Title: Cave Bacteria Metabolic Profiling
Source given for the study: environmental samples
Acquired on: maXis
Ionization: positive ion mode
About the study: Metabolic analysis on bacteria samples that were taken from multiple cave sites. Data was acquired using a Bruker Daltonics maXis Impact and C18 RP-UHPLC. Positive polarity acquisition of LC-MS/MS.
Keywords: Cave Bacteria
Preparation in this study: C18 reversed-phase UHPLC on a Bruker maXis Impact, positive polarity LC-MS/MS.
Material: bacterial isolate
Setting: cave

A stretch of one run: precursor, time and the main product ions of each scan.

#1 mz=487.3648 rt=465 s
70.969:24
107.970:24
130.084:43
145.114:27
158.964:24
160.995:24
165.064:25
166.982:24
195.103:26
208.125:25
219.109:24
245.120:27
283.795:23
306.163:25
325.172:25
341.194:26
350.082:26
351.299:26
364.361:25
378.191:36
447.273:23
487.365:999

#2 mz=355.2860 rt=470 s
81.070:87
87.047:112
99.081:91
109.074:84
109.103:111
110.108:96
120.990:122
127.116:84
135.119:83
148.094:83
177.163:98
182.119:83
201.113:98
216.142:87
220.019:97
226.070:104
241.088:90
253.089:90
257.219:98
303.893:87
308.896:90
355.285:999

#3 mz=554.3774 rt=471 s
84.083:43
96.081:41
102.062:28
134.068:36
135.081:52
136.959:32
148.147:36
150.133:39
172.102:52
173.063:29
184.920:38
215.137:30
240.021:30
244.136:57
301.135:47
310.190:34
331.209:42
388.245:43
401.148:31
447.298:48
505.339:31
554.376:999

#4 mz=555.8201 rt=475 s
86.097:526
102.056:658
132.103:510
216.141:465
240.233:473
308.151:534
312.121:403
368.147:456
371.191:695
389.239:403
389.736:428
397.734:641
399.191:448
401.180:465
412.143:423
434.240:485
465.202:530
483.213:999
485.203:559
497.194:670
526.225:415
554.267:600

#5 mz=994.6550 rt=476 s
181.160:257
201.124:219
227.180:405
245.185:196
310.204:324
328.186:307
328.214:439
342.207:462
360.213:253
395.277:311
441.279:479
442.272:562
455.292:272
554.374:623
555.387:422
669.415:255
685.457:928
686.463:514
881.570:330
967.657:205
977.677:280
994.660:999

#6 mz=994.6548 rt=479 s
199.183:189
227.179:290
229.120:174
310.204:306
328.192:195
342.208:159
423.290:208
441.278:383
455.295:158
527.374:160
536.372:259
537.370:172
554.380:242
555.388:208
653.455:179
669.416:165
685.455:965
686.464:249
881.572:227
967.654:158
976.641:210
994.653:999

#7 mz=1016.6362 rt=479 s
116.075:22
140.070:19
177.066:18
194.089:18
230.122:17
281.047:19
286.968:29
308.365:19
317.063:17
350.942:21
381.147:18
480.430:19
578.285:17
585.410:21
683.000:20
866.023:17
904.551:17
919.635:17
931.931:17
1013.766:17
1014.999:20
1016.635:999

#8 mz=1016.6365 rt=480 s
86.094:32
173.024:25
176.986:28
184.879:28
222.109:28
238.045:35
240.082:37
288.256:27
299.055:42
335.246:27
352.205:26
439.538:28
497.652:26
503.130:26
678.358:28
685.600:28
735.323:28
807.892:27
848.418:26
888.668:32
903.580:31
1016.636:999

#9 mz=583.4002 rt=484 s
109.066:32
177.129:35
211.100:60
227.180:36
237.068:35
253.893:35
254.098:31
283.142:37
291.220:42
298.199:32
301.117:31
301.145:41
311.199:31
371.243:50
372.105:33
389.254:42
503.316:31
505.333:31
575.073:35
580.356:33
581.331:31
583.396:999

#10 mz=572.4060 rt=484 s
111.049:188
115.095:185
117.093:215
188.126:160
245.949:154
255.157:194
293.208:149
313.204:228
313.353:165
331.212:389
340.223:228
371.242:165
389.254:305
429.296:307
447.295:545
448.303:158
503.327:215
505.338:289
506.343:165
561.367:228
569.317:999
570.325:484

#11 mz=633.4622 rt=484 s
105.053:74
106.076:63
132.985:64
175.125:58
180.906:75
184.892:57
206.051:58
212.087:54
215.158:65
216.189:53
255.145:58
301.158:72
305.100:62
351.255:60
353.161:62
369.128:72
381.121:67
384.154:85
491.653:65
495.142:58
599.018:56
633.462:999

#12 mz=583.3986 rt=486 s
89.063:28
117.092:42
133.088:26
149.041:23
155.034:21
177.117:22
186.125:21
211.099:59
227.060:22
233.176:28
244.166:33
311.270:20
323.101:21
342.205:21
389.259:35
447.305:38
448.300:27
487.335:24
505.335:30
579.290:22
581.318:27
583.399:999
